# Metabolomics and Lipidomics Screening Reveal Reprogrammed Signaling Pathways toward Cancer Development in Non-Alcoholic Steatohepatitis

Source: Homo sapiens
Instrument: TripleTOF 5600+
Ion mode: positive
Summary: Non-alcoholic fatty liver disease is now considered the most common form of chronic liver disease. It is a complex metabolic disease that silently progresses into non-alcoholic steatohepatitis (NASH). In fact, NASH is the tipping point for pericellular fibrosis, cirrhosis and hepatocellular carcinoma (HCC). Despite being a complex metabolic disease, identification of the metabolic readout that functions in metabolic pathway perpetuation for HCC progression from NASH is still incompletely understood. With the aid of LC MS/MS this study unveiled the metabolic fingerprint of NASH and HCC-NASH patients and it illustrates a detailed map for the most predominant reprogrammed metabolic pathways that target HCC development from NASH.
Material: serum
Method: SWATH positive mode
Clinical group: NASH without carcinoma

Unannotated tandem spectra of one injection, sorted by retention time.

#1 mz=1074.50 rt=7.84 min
1072.634/25, 1071.641/24, 1061.653/32, 1061.494/22, 1060.650/37, 1059.478/50, 1058.477/100, 1056.605/46, 1055.591/26, 1054.580/24

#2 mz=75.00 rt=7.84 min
72.080/7, 69.046/12, 61.034/9, 60.080/15, 60.045/11, 59.050/100, 58.023/3, 53.039/4, 53.002/8, 51.026/3

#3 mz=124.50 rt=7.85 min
121.029/28, 118.087/100, 91.056/21, 79.055/17, 77.038/22, 70.064/31, 65.039/30, 59.073/23, 59.050/67, 58.066/42

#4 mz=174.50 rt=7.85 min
163.036/26, 162.112/100, 157.096/29, 152.067/41, 150.024/26, 149.022/77, 135.042/27, 133.065/24, 115.053/31, 107.049/25

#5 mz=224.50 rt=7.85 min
222.112/30, 220.182/28, 217.106/38, 205.157/100, 188.068/45, 173.083/42, 165.057/35, 159.062/41, 149.023/87, 134.058/84

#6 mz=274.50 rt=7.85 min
266.197/22, 265.194/92, 209.130/12, 181.142/17, 180.139/100, 149.024/87, 124.077/47, 98.060/73, 95.085/16, 86.060/12

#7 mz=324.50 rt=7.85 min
322.164/24, 321.160/99, 307.193/5, 306.187/22, 305.185/100, 303.145/5, 283.201/20, 265.194/10, 180.140/8, 59.060/6

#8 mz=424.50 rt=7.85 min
416.256/34, 415.253/100, 409.182/12, 362.148/21, 344.139/13, 221.137/8, 177.111/16, 133.084/30, 89.058/16, 86.058/8

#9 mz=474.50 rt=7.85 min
461.287/15, 460.286/54, 459.280/100, 453.212/33, 415.256/11, 265.166/9, 221.138/13, 177.112/37, 133.085/63, 89.058/24

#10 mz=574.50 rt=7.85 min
570.364/16, 563.378/23, 560.797/12, 560.294/29, 559.790/16, 559.289/23, 558.252/19, 557.261/27, 306.186/18, 305.186/100

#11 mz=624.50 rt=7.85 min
622.766/52, 615.781/30, 615.281/82, 614.781/71, 605.295/25, 604.792/61, 604.290/90, 603.789/100, 574.293/68, 445.250/62

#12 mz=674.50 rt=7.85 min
653.817/16, 653.316/28, 652.815/53, 651.777/25, 651.278/29, 646.337/37, 645.329/100, 574.292/44, 446.153/18, 445.250/42

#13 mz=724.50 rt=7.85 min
708.245/26, 690.234/17, 646.334/45, 645.331/100, 575.297/17, 574.293/53, 561.179/19, 445.250/55, 389.128/24, 242.077/17

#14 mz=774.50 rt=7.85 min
770.361/23, 769.858/54, 769.354/68, 768.851/67, 763.807/25, 763.305/26, 753.817/21, 753.312/93, 752.813/77, 752.311/100

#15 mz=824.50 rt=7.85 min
819.476/68, 818.479/100, 810.491/40, 809.498/71, 808.502/84, 807.308/44, 806.807/64, 804.282/40, 803.293/65, 796.500/37

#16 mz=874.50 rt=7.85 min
866.468/32, 865.466/60, 864.468/100, 863.497/35, 861.480/67, 860.489/89, 854.514/51, 850.479/33, 838.506/36, 744.321/49

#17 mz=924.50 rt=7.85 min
921.548/21, 919.539/19, 908.551/19, 908.490/24, 907.510/24, 906.502/51, 905.484/100, 752.317/23, 744.329/20, 733.834/26

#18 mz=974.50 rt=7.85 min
972.561/63, 971.549/100, 966.558/45, 965.555/46, 961.525/56, 959.557/51, 952.401/69, 951.405/97, 733.835/46, 733.331/61

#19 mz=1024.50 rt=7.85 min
1022.523/20, 1021.518/61, 1020.512/100, 1019.556/3, 1007.542/2, 1006.545/4, 1005.531/6, 1004.530/5, 1003.531/8

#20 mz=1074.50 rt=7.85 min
1071.592/16, 1062.594/16, 1060.651/41, 1060.473/23, 1059.475/59, 1058.477/100, 1057.598/17, 1056.592/26, 1053.601/18, 869.312/18

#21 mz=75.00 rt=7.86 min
69.046/11, 67.058/6, 61.039/17, 60.082/6, 60.051/6, 59.050/100, 58.879/6, 55.053/10, 54.001/6, 53.004/12

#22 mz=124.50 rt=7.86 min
118.084/100, 91.053/21, 79.052/25, 77.038/20, 73.065/20, 72.080/20, 65.037/42, 59.072/24, 59.049/62, 58.064/79

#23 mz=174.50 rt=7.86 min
171.099/22, 170.095/34, 163.034/23, 162.110/61, 152.142/20, 149.021/100, 135.095/19, 135.043/31, 130.068/24, 84.959/19

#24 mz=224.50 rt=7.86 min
220.186/46, 219.174/29, 214.089/27, 205.159/87, 160.092/30, 159.068/44, 149.024/100, 134.060/98, 129.071/30, 121.067/27

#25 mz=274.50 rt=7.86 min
266.195/26, 265.193/94, 209.130/11, 181.143/17, 180.139/100, 150.027/10, 149.024/96, 124.076/47, 98.060/67, 95.086/15

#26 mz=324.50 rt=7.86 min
322.159/24, 321.156/97, 317.125/6, 307.192/6, 306.183/18, 305.182/100, 301.144/7, 283.199/12, 265.190/9, 180.138/6

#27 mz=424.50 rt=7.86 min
416.250/35, 415.252/100, 409.178/13, 362.148/23, 344.139/10, 295.100/7, 221.084/7, 177.109/16, 133.084/31, 89.058/15

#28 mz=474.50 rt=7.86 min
461.284/14, 460.281/49, 459.276/100, 453.207/28, 445.251/13, 415.252/10, 221.137/11, 177.111/32, 133.084/56, 89.058/25

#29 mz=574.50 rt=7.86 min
570.359/21, 564.370/20, 563.376/34, 560.290/33, 559.786/24, 559.286/40, 558.258/29, 557.259/50, 545.366/20, 305.184/100

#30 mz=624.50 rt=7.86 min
622.770/31, 615.282/35, 614.784/42, 605.296/15, 604.794/48, 604.291/100, 603.789/60, 575.295/18, 574.292/46, 445.250/37
